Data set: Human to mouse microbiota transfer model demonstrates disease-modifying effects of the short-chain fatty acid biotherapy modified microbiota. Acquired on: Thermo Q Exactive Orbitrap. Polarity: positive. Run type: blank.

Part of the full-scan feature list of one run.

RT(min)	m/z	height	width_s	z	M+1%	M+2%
22.21	155.1274	1.1e6	16	-	-	-
22.81	141.0512	7.4e5	462	-	-	-
23.53	185.1278	2.0e7	21	1	0	-
23.53	184.1311	6.9e5	21	-	-	-
23.58	184.1243	4.8e5	22	-	-	-
23.74	102.0340	4.4e5	5	-	-	-
25.87	212.1299	5.3e5	16	-	-	-
25.93	97.9915	4.9e6	232	-	-	-
26.00	130.9332	7.4e5	290	-	-	-
26.01	212.1123	4.3e5	52	-	-	-
26.30	212.1293	6.2e5	20	-	-	-
26.30	212.0561	4.9e5	13	-	-	-
26.30	100.0245	4.3e5	169	-	-	-
26.45	212.0614	5.6e5	18	-	-	-
26.71	212.0873	1.1e6	9	-	-	-
26.95	116.0021	5.0e5	366	-	-	-
27.01	250.0516	1.0e6	184	1	10	12
27.01	96.9575	7.7e5	392	-	-	-
27.08	234.0776	3.9e6	171	1	8	-
27.08	221.1177	1.5e6	11	-	-	-
27.08	140.9975	9.4e5	143	-	-	-
27.08	333.1469	9.2e5	7	1	20	-
27.08	193.0953	4.4e5	6	-	-	-
27.08	299.1623	4.3e5	6	1	21	-
27.09	317.1726	3.2e6	8	1	18	2
27.09	165.0551	3.0e6	10	1	9	-
27.09	123.0444	7.7e5	10	-	-	-
27.09	340.2467	7.0e5	6	-	-	-
27.09	212.1169	7.0e5	108	-	-	-
27.09	139.0505	5.4e5	10	-	-	-
27.09	208.9915	5.2e5	9	-	-	-
27.11	161.0965	2.4e6	11	1	12	-
27.11	183.0658	2.2e6	11	1	12	-
27.11	294.2067	1.4e6	12	1	20	-
27.11	277.1803	1.4e6	11	1	18	-
27.12	312.2174	1.4e6	9	-	-	-
27.12	296.2225	1.3e6	9	1	23	-
27.12	295.1912	4.4e5	8	1	16	-
27.14	196.9550	1.7e6	8	-	-	-
27.14	104.0707	1.2e6	22	-	-	-
27.14	203.1074	1.2e6	11	-	-	-
27.14	137.0600	5.1e5	10	-	-	-
27.16	274.9323	1.3e6	7	-	-	-
27.17	269.9770	7.0e5	5	-	-	-
27.17	101.0711	5.1e5	13	-	-	-
27.17	126.1029	4.6e5	10	-	-	-
27.19	212.0956	9.4e7	198	1	8	4
27.19	171.1133	2.8e6	202	1	9	-
27.19	102.0915	1.9e6	16	1	7	-
27.19	103.0867	7.0e5	10	-	-	-
27.20	313.9840	9.4e5	7	-	-	-
27.20	318.9395	4.6e5	12	-	-	-
27.23	276.1610	4.4e5	9	-	-	-
27.26	194.0851	8.6e5	28	-	-	-
27.26	212.0680	5.1e5	37	-	-	-
27.26	212.1123	4.8e5	15	-	-	-
27.28	349.7667	6.3e5	29	-	-	-
27.28	177.1280	5.5e5	35	-	-	-
27.31	271.2267	5.2e5	17	-	-	-
27.33	356.2551	4.9e5	10	-	-	-
27.34	119.0817	6.2e5	15	-	-	-
27.36	349.2652	1.6e6	21	-	-	-
27.36	462.8511	7.2e5	22	-	-	-
27.36	195.1023	5.6e5	65	-	-	-
27.36	197.1541	4.6e5	7	-	-	-
27.37	226.1805	5.8e5	23	-	-	-
27.37	287.2221	5.7e5	15	-	-	-
27.37	130.1229	4.9e5	30	-	-	-
27.39	149.0237	4.6e6	31	1	11	-
27.39	223.0971	3.6e6	23	-	-	-
27.39	177.0551	3.3e6	24	-	-	-
27.39	430.8885	6.2e5	16	-	-	-
27.39	449.9126	5.4e5	13	-	-	-
27.39	388.2133	4.6e5	8	-	-	-
27.40	194.1546	7.3e5	23	-	-	-
27.40	344.1574	6.8e5	24	-	-	-
27.40	244.2279	6.1e5	20	-	-	-
27.40	447.9163	5.3e5	13	-	-	-
27.40	362.2418	4.8e5	7	-	-	-
27.42	452.3570	6.3e5	23	-	-	-
27.42	286.3107	5.7e5	13	-	-	-
27.42	303.2079	4.8e5	16	-	-	-
27.43	276.1962	4.6e7	26	-	-	-
27.43	278.2132	3.6e6	20	-	-	-
27.43	279.1593	3.5e6	20	1	18	-
27.43	144.1386	3.4e6	21	1	11	-
27.43	340.3293	1.7e6	6	-	-	-
27.43	340.1800	1.6e6	9	-	-	-
27.43	192.1388	1.5e6	20	-	-	-
27.43	155.1182	1.4e6	23	-	-	-
27.43	295.2382	1.4e6	11	-	-	-
27.43	304.2487	1.3e6	16	-	-	-
27.43	462.3510	1.2e6	17	-	-	-
27.43	254.1754	1.1e6	20	-	-	-
27.43	212.1649	9.1e5	27	-	-	-
27.43	453.2212	8.7e5	8	-	-	-
27.43	214.1807	8.1e5	19	-	-	-
27.43	329.0060	7.9e5	19	-	-	-
27.43	310.2013	7.4e5	19	-	-	-
27.43	227.2139	7.3e5	11	-	-	-
